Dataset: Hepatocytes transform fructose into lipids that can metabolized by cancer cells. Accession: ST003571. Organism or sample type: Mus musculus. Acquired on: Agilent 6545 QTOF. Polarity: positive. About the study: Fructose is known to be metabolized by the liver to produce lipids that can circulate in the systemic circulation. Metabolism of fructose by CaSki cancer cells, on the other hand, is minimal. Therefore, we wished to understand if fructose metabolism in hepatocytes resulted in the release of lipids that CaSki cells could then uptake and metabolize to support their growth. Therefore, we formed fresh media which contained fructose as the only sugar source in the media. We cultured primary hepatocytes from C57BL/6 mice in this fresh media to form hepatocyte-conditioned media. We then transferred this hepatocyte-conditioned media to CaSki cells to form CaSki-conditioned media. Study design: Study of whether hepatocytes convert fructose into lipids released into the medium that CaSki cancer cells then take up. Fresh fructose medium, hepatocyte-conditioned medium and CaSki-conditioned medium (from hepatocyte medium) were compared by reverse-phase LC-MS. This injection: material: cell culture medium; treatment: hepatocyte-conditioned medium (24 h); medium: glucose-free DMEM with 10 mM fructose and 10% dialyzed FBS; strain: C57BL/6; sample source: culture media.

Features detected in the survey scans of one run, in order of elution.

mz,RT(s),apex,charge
892.5,721,3.5e2,-
704.5,721,3.1e2,-
748.8,722,3.9e2,-
760.5,722,4.1e2,-
610.8,724,2.7e2,-
716.4,725,3.2e2,-
224.9,725,3.0e2,-
684.6,726,2.9e2,-
434.8,726,4.6e2,-
748.8,726,3.0e2,-
858.7,728,3.8e2,-
484.4,728,3.4e2,-
860.7,728,3.4e2,-
804.5,729,4.6e2,-
816.6,729,4.4e2,-
214.9,729,3.4e2,-
968.8,729,2.7e2,-
880.7,729,3.2e2,-
637.5,730,3.3e2,-
892.5,730,3.4e2,-
672.4,730,2.7e2,-
716.4,732,3.1e2,-
1094.4,732,5.5e2,-
772.6,733,3.8e2,-
286.9,733,3.3e2,-
704.5,736,3.5e2,-
684.6,736,5.1e2,-
236.9,736,3.0e2,-
571.4,736,3.0e2,-
748.7,736,3.0e2,-
286.9,737,2.8e2,-
473.2,737,4.0e2,-
224.9,739,3.8e2,-
661.3,741,5.0e2,-
1263.6,741,4.4e2,1
750.5,741,4.1e2,-
1095.4,742,4.4e2,-
892.5,743,2.7e2,-
640.5,745,5.0e2,-
684.6,745,3.1e2,-
